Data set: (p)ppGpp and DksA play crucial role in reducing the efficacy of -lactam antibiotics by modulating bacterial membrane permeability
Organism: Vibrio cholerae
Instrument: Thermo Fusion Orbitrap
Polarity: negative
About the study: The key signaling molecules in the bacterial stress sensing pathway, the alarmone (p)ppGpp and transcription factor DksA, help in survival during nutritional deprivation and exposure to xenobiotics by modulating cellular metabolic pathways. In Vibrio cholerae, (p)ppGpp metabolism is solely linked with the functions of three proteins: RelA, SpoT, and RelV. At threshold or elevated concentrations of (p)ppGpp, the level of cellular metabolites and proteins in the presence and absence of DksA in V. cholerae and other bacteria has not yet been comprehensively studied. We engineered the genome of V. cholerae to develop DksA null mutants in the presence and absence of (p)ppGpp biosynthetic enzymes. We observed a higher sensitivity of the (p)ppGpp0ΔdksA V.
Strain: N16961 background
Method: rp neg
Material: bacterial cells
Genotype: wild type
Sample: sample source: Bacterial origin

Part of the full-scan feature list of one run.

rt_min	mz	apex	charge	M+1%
5.33	504.865	4.3e3	-	-
5.33	127.002	3.7e3	-	-
5.33	365.889	3.3e3	-	-
5.33	191.020	3.2e3	-	-
5.33	147.066	2.9e3	-	-
5.33	107.994	2.7e3	-	-
5.36	146.923	1.7e4	-	-
5.36	114.990	7.5e3	-	-
5.36	184.986	4.4e3	-	-
5.36	420.841	4.3e3	-	-
5.36	187.874	3.7e3	-	-
5.36	161.850	3.6e3	-	-
5.36	213.915	3.4e3	-	-
5.36	365.849	2.5e3	-	-
5.39	101.024	3.5e4	-	-
5.39	410.865	3.5e3	-	-
5.39	88.012	3.4e3	-	-
5.42	136.863	1.3e4	-	-
5.42	196.011	6.7e3	-	-
5.42	320.904	3.6e3	-	-
5.42	88.988	3.1e3	-	-
5.45	88.004	1.1e4	-	-
5.45	313.881	4.7e3	-	-
5.45	488.476	3.4e3	-	-
5.45	98.956	2.7e3	-	-
5.45	136.894	2.6e3	-	-
5.48	229.156	1.1e4	-	-
5.48	85.029	4.9e3	-	-
5.48	524.849	4.5e3	-	-
5.48	134.988	4.5e3	-	-
5.48	385.880	3.4e3	-	-
5.48	74.025	3.4e3	-	-
5.48	377.006	3.2e3	-	-
5.48	356.920	3.0e3	-	-
5.51	384.042	6.6e3	-	-
5.51	193.952	4.4e3	-	-
5.54	316.152	1.6e4	-	-
5.54	726.213	1.3e4	-	-
5.54	728.153	1.0e4	-	-
5.54	171.103	5.9e3	-	-
5.54	168.949	5.1e3	-	-
5.57	101.024	3.6e4	-	-
5.57	137.024	3.2e4	-	-
5.57	361.872	3.8e3	-	-
5.57	226.909	3.8e3	-	-
5.57	203.886	3.3e3	-	-
5.60	227.020	2.0e4	-	-
5.60	91.014	1.8e4	-	-
5.60	182.955	3.4e3	-	-
5.60	307.896	3.2e3	-	-
5.60	232.945	3.0e3	-	-
5.63	172.007	8.9e3	-	-
5.63	325.901	4.7e3	-	-
5.63	199.061	3.5e3	-	-
5.66	101.024	3.4e4	-	-
5.66	196.005	8.4e3	-	-
5.66	297.017	6.9e3	-	-
5.66	197.852	5.4e3	-	-
5.66	115.015	5.2e3	-	-
5.66	460.856	4.2e3	-	-
5.66	666.842	3.0e3	-	-
5.66	181.072	2.5e3	-	-
5.69	360.178	3.2e4	-	-
5.69	215.869	2.6e4	-	-
5.69	144.066	1.3e4	-	-
5.69	90.995	9.8e3	-	-
5.69	114.990	7.3e3	-	-
5.69	100.004	5.1e3	-	-
5.69	204.925	4.8e3	-	-
5.69	225.927	4.2e3	-	-
5.69	504.865	4.1e3	-	-
5.69	246.965	3.9e3	-	-
5.69	242.888	3.5e3	-	-
5.69	195.855	3.0e3	-	-
5.69	188.861	2.8e3	-	-
5.72	365.884	4.2e3	-	-
5.72	119.907	4.2e3	-	-
5.72	150.999	3.5e3	-	-
5.72	265.878	3.0e3	-	-
5.72	334.997	3.0e3	-	-
5.75	117.019	3.4e4	-	-
5.75	179.035	4.5e3	-	-
5.75	236.999	3.1e3	-	-
5.75	412.899	2.9e3	-	-
5.78	174.829	4.6e3	-	-
5.78	254.990	3.4e3	-	-
5.81	790.067	2.4e4	-	-
5.81	429.199	1.4e4	-	-
5.81	808.078	1.3e4	-	-
5.81	394.530	9.6e3	-	-
5.81	298.177	8.0e3	-	-
5.81	246.926	3.0e3	-	-
5.81	110.985	2.9e3	-	-
5.83	502.252	1.5e4	-	-
5.83	302.991	4.9e3	-	-
5.83	349.912	4.0e3	-	-
5.83	263.956	4.0e3	-	-
5.83	284.925	3.8e3	-	-
5.83	184.950	3.4e3	-	-
5.83	298.888	3.1e3	-	-
5.83	135.031	3.0e3	-	-
5.83	113.000	2.7e3	-	-
5.86	197.043	2.4e4	-	-
5.86	90.993	1.7e4	-	-
5.86	214.033	8.6e3	-	-
5.86	315.878	3.1e3	-	-
5.86	154.933	3.0e3	-	-
5.86	220.147	2.9e3	-	-
5.86	405.864	2.7e3	-	-
5.86	169.087	2.4e3	-	-
5.89	114.019	5.1e3	-	-
5.89	324.881	4.3e3	-	-
5.89	222.950	4.1e3	-	-
5.89	191.020	3.6e3	-	-
5.92	273.034	9.2e3	-	-
5.92	203.937	4.3e3	-	-
5.92	508.876	4.0e3	-	-
5.92	456.879	4.0e3	-	-
5.92	174.829	3.9e3	-	-
5.92	250.995	3.6e3	-	-
5.95	211.918	7.6e3	-	-
5.95	115.015	4.7e3	-	-
5.95	234.912	4.5e3	-	-
5.95	472.834	3.9e3	-	-
5.95	330.899	3.8e3	-	-
5.98	324.943	5.1e3	-	-
5.98	184.986	3.4e3	-	-
5.98	276.924	3.3e3	-	-
5.98	357.873	3.2e3	-	-
5.98	102.933	3.1e3	-	-
6.01	134.047	3.4e4	-	-
6.01	191.932	8.1e3	-	-
6.01	269.067	6.0e3	-	-
6.01	142.975	4.2e3	-	-
6.01	268.044	4.1e3	-	-
6.01	91.056	2.4e3	-	-
6.04	139.076	2.8e4	-	-
6.04	232.119	8.9e3	-	-
6.04	90.774	6.0e3	-	-
6.04	219.952	5.6e3	-	-
6.04	468.897	4.5e3	-	-
6.04	244.986	3.3e3	-	-
6.04	416.847	2.3e3	-	-
6.07	259.130	1.7e4	-	-
6.07	262.912	4.0e3	-	-
6.07	147.970	3.8e3	-	-
6.07	174.829	3.5e3	-	-
6.07	426.023	3.1e3	-	-
6.07	306.924	3.0e3	-	-
6.07	576.864	2.9e3	-	-
6.07	250.145	2.7e3	-	-
6.10	90.993	2.1e4	-	-
6.10	90.995	1.4e4	-	-
6.10	149.024	5.0e3	-	-
6.10	193.035	4.3e3	-	-
6.10	198.923	4.0e3	-	-
6.10	307.896	3.7e3	-	-
6.10	232.935	3.3e3	-	-
6.10	187.934	2.9e3	-	-
6.13	91.012	1.4e4	-	-
6.13	364.878	3.5e3	-	-
6.13	164.947	3.4e3	-	-
6.13	85.029	3.4e3	-	-
6.16	224.999	4.5e3	-	-
6.16	146.046	4.3e3	-	-
6.16	161.876	3.1e3	-	-
6.16	404.058	3.1e3	-	-
6.19	227.967	4.6e3	-	-
6.19	342.948	3.6e3	-	-
6.19	224.921	3.4e3	-	-
6.19	101.941	2.9e3	-	-
6.19	164.035	2.8e3	-	-
6.19	315.878	2.5e3	-	-
6.22	197.043	2.8e4	-	-
6.22	91.014	1.7e4	-	-
6.22	177.957	1.2e4	-	-
6.22	174.829	5.4e3	-	-
6.22	222.950	4.1e3	-	-
6.22	124.040	4.1e3	-	-
6.22	304.909	3.7e3	-	-
6.22	155.035	3.3e3	-	-
6.25	90.993	2.2e4	-	-
6.25	598.161	2.2e4	2	65
6.25	201.906	5.1e3	-	-
6.25	201.077	4.1e3	-	-
6.25	169.051	3.2e3	-	-
6.25	168.949	3.1e3	-	-
6.25	209.949	2.8e3	-	-
6.28	403.879	5.0e3	-	-
6.28	588.825	3.4e3	-	-
6.28	521.855	3.2e3	-	-
6.28	147.940	3.2e3	-	-
6.28	606.655	3.1e3	-	-
6.28	186.982	2.6e3	-	-
6.31	101.024	3.4e4	-	-
6.31	114.990	7.1e3	-	-
6.31	172.098	5.4e3	-	-
6.31	324.908	3.4e3	-	-
6.34	460.856	5.2e3	-	-
6.34	184.916	4.6e3	-	-
6.34	267.010	4.3e3	-	-
6.34	263.956	2.8e3	-	-
6.37	104.954	2.5e4	-	-
6.37	136.863	1.1e4	-	-
6.37	617.189	7.3e3	-	-
6.37	547.857	6.3e3	-	-
6.37	162.940	5.2e3	-	-
6.37	233.861	4.9e3	-	-
6.37	606.075	4.8e3	-	-
6.37	257.955	4.2e3	-	-
6.37	187.874	3.4e3	-	-
6.40	392.869	4.1e3	-	-
6.40	134.894	3.8e3	-	-
6.40	147.970	3.2e3	-	-
6.40	156.030	2.8e3	-	-
6.43	615.844	5.0e3	-	-
6.43	504.865	4.7e3	-	-
6.43	365.884	4.2e3	-	-
6.43	367.004	4.0e3	-	-
6.43	246.965	3.8e3	-	-
6.43	178.994	3.1e3	-	-
6.43	656.886	2.8e3	-	-
6.46	102.019	2.6e4	-	-
6.46	850.088	9.8e3	-	-
6.46	412.899	4.2e3	-	-
6.46	381.868	2.7e3	-	-
6.48	117.019	3.1e4	-	-
6.48	96.960	2.3e4	-	-
6.48	832.077	1.9e4	-	-
6.48	136.863	1.1e4	-	-
6.48	415.535	7.7e3	-	-
6.48	340.900	6.2e3	-	-
6.48	486.903	4.0e3	-	-
6.48	443.831	3.4e3	-	-
6.48	242.976	3.4e3	-	-
6.48	195.855	3.1e3	-	-
6.48	156.930	3.0e3	-	-
6.48	187.934	3.0e3	-	-
6.48	387.876	2.7e3	-	-
6.51	123.946	3.8e3	-	-
6.54	554.891	3.6e3	-	-
6.54	447.919	3.4e3	-	-
6.54	498.916	3.3e3	-	-
6.54	269.838	3.3e3	-	-
6.54	146.944	3.3e3	-	-
6.54	112.971	3.3e3	-	-
6.54	424.911	3.1e3	-	-
6.54	508.876	3.1e3	-	-
6.54	417.900	2.5e3	-	-
6.57	140.986	1.5e4	-	-
6.57	184.950	5.6e3	-	-
6.57	201.889	4.5e3	-	-
6.57	240.911	4.2e3	-	-
6.57	111.009	4.2e3	-	-
6.57	130.957	3.8e3	-	-
6.57	299.016	3.1e3	-	-
6.57	130.059	2.5e3	-	-
6.60	327.859	7.2e3	-	-
6.60	153.019	7.0e3	-	-
6.60	174.828	5.2e3	-	-
6.60	386.859	4.9e3	-	-
6.60	197.852	4.4e3	-	-
6.60	276.924	3.3e3	-	-
6.63	114.990	7.9e3	-	-
6.63	296.948	3.7e3	-	-
6.63	342.948	3.2e3	-	-
6.66	163.040	2.6e4	-	-
6.66	453.082	9.3e3	-	-
6.66	264.935	7.6e3	-	-
6.66	177.040	5.5e3	-	-
6.66	687.725	4.1e3	-	-
6.66	376.904	3.7e3	-	-
6.66	365.889	3.3e3	-	-
6.69	471.210	1.5e4	-	-
6.69	182.897	1.1e4	-	-
6.69	91.055	5.0e3	-	-
6.69	598.161	3.8e3	-	-
6.69	438.874	3.2e3	-	-
6.69	169.087	3.1e3	-	-
6.72	132.868	3.5e4	-	-
6.72	127.001	4.8e3	-	-
6.72	209.949	4.2e3	-	-
6.72	135.031	3.9e3	-	-
6.72	257.006	3.4e3	-	-
6.72	218.963	3.0e3	-	-
6.75	141.056	2.9e4	-	-
6.75	91.015	1.4e4	-	-
6.75	199.098	4.9e3	-	-
6.75	292.987	3.6e3	-	-
6.75	640.840	3.4e3	-	-
6.75	617.226	3.1e3	-	-
6.75	149.003	2.7e3	-	-
6.78	91.235	6.8e3	-	-
6.78	247.061	5.7e3	-	-
6.78	201.906	4.4e3	-	-
6.78	521.855	4.4e3	-	-
6.78	234.912	4.3e3	-	-
6.78	606.655	3.0e3	-	-
6.81	192.993	1.0e4	-	-
6.81	421.884	4.7e3	-	-
6.81	443.215	3.3e3	-	-
6.84	90.995	8.0e3	-	-
6.84	200.063	3.7e3	-	-
6.84	100.004	3.5e3	-	-
6.87	114.990	8.2e3	-	-
6.87	138.907	4.2e3	-	-
6.87	213.077	4.2e3	-	-
6.87	398.887	3.1e3	-	-
6.90	154.974	2.4e4	-	-
6.90	344.183	1.0e4	-	-
6.90	507.876	5.4e3	-	-
6.90	304.909	4.5e3	-	-
6.90	344.911	4.2e3	-	-
6.90	248.922	3.9e3	-	-
6.90	185.118	3.9e3	-	-
6.90	596.667	3.8e3	-	-
6.90	385.939	2.8e3	-	-
6.93	413.205	6.6e3	-	-
6.93	146.987	4.6e3	-	-
6.93	388.891	4.6e3	-	-
6.93	606.075	4.5e3	-	-
6.93	113.926	4.4e3	-	-
6.93	166.833	3.9e3	-	-
6.93	276.924	3.8e3	-	-
6.93	375.844	3.7e3	-	-
6.93	243.899	3.6e3	-	-
6.93	239.987	3.4e3	-	-
6.93	420.841	3.2e3	-	-
6.93	315.878	3.1e3	-	-
6.93	303.896	2.9e3	-	-
6.96	357.215	2.6e4	-	-
6.96	152.978	1.9e4	-	-
6.96	154.014	1.1e4	-	-
6.96	238.937	5.2e3	-	-
6.96	195.855	4.9e3	-	-
6.96	392.868	4.7e3	-	-
6.96	142.992	4.3e3	-	-
6.96	464.879	3.9e3	-	-
6.96	480.886	3.8e3	-	-
6.96	169.051	3.4e3	-	-
6.96	325.901	3.0e3	-	-
6.99	411.881	1.5e4	-	-
6.99	214.953	4.4e3	-	-
6.99	90.774	4.2e3	-	-
6.99	330.921	4.1e3	-	-
6.99	461.881	4.1e3	-	-
6.99	469.840	4.0e3	-	-
6.99	201.113	2.4e3	-	-
7.02	190.994	3.6e3	-	-
7.02	410.865	3.6e3	-	-
7.02	408.887	3.3e3	-	-
7.02	244.972	2.8e3	-	-
7.05	422.157	2.1e4	-	-
7.05	231.944	9.3e3	-	-
7.05	173.118	4.8e3	-	-
7.05	111.009	3.8e3	-	-
7.05	617.226	3.7e3	-	-
7.05	333.865	3.2e3	-	-
7.05	146.944	3.1e3	-	-
7.05	126.031	2.9e3	-	-
7.08	165.019	2.8e4	-	-
7.08	155.071	8.9e3	-	-
7.08	521.855	3.8e3	-	-
7.08	127.001	3.7e3	-	-
7.08	498.916	3.6e3	-	-
7.08	156.930	3.3e3	-	-
7.08	390.881	3.0e3	-	-
7.10	158.082	1.8e4	-	-
7.10	233.931	1.2e4	-	-
7.10	151.040	5.5e3	-	-
7.10	101.934	4.7e3	-	-
7.10	386.859	4.5e3	-	-
7.10	235.858	4.5e3	-	-
7.10	417.900	3.5e3	-	-
7.13	130.944	3.4e4	-	-
7.13	91.014	1.6e4	-	-
7.13	90.993	1.6e4	-	-
7.13	400.910	7.5e3	-	-
7.13	464.879	3.8e3	-	-
7.13	196.944	3.0e3	-	-
7.13	146.046	2.8e3	-	-
7.13	176.952	2.7e3	-	-
7.16	401.241	3.5e4	-	-
7.16	168.989	2.5e4	-	-
7.16	207.012	2.0e4	-	-
7.16	384.251	1.6e4	-	-
7.16	212.979	1.4e4	-	-
7.16	136.863	7.3e3	-	-
7.16	383.865	3.4e3	-	-
7.19	121.944	2.4e4	-	-
7.19	222.950	5.2e3	-	-
7.19	541.839	3.6e3	-	-
7.19	381.868	2.6e3	-	-
7.22	448.168	1.2e4	-	-
7.22	320.887	1.0e4	-	-
7.22	249.905	3.7e3	-	-
7.22	306.924	3.0e3	-	-
7.25	444.247	3.5e4	-	-
7.25	113.061	5.8e3	-	-
7.25	536.885	4.8e3	-	-
